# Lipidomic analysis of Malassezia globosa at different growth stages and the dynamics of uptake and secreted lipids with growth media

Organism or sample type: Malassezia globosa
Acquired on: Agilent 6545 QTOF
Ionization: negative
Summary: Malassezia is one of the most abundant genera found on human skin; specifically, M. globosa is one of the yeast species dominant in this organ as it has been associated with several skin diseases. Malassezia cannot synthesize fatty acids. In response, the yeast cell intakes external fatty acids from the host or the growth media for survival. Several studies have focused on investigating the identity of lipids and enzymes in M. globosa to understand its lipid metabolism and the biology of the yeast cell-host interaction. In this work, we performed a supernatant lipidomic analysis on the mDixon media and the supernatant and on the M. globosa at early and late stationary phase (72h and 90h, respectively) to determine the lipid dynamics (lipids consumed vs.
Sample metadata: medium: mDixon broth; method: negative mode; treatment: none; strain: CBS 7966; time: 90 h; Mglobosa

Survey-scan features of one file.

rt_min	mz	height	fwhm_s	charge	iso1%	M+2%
23.99	532.320	9.5e2	17	-	-	-
24.01	531.318	1.9e3	15	-	-	-
24.01	490.322	8.9e2	4	-	-	-
24.01	475.315	8.5e2	22	-	-	-
24.02	768.625	8.9e2	3	-	-	-
24.02	559.318	1.2e3	14	-	-	-
24.02	513.328	9.3e2	15	-	-	-
24.02	284.269	9.2e2	4	-	-	-
24.03	501.308	1.2e3	11	-	-	-
24.03	504.301	9.1e2	19	-	-	-
24.04	248.961	8.4e2	7	-	-	-
24.05	572.313	9.9e2	12	-	-	-
24.06	755.531	1.1e3	10	-	-	-
24.06	444.354	1.0e3	3	-	-	-
24.07	257.937	1.2e3	6	-	-	-
24.07	118.996	1.2e3	5	-	-	-
24.07	213.015	9.1e2	4	-	-	-
24.08	315.078	9.0e2	3	-	-	-
24.08	297.154	8.6e2	24	-	-	-
24.10	755.625	1.9e3	18	-	-	-
24.10	573.308	1.0e3	21	-	-	-
24.10	136.892	9.0e2	5	-	-	-
24.11	335.012	9.3e2	4	-	-	-
24.11	490.317	9.7e2	5	-	-	-
24.11	754.629	8.8e2	5	-	-	-
24.12	756.627	1.5e3	8	-	-	-
24.12	462.315	1.3e3	3	-	-	-
24.13	770.624	1.1e3	3	1	44	-
24.13	530.320	1.0e3	5	-	-	-
24.14	412.311	1.5e3	2	-	-	-
24.14	340.205	1.2e3	4	-	-	-
24.15	503.320	1.0e3	10	-	-	-
24.15	191.017	8.7e2	3	-	-	-
24.15	231.013	8.5e2	3	-	-	-
24.15	118.899	1.1e3	3	-	-	-
24.16	261.004	1.1e3	9	-	-	-
24.16	383.317	1.0e3	6	-	-	-
24.16	529.321	9.4e2	2	-	-	-
24.16	430.272	1.9e3	9	-	-	-
24.16	1603.373	1.3e3	17	-	-	-
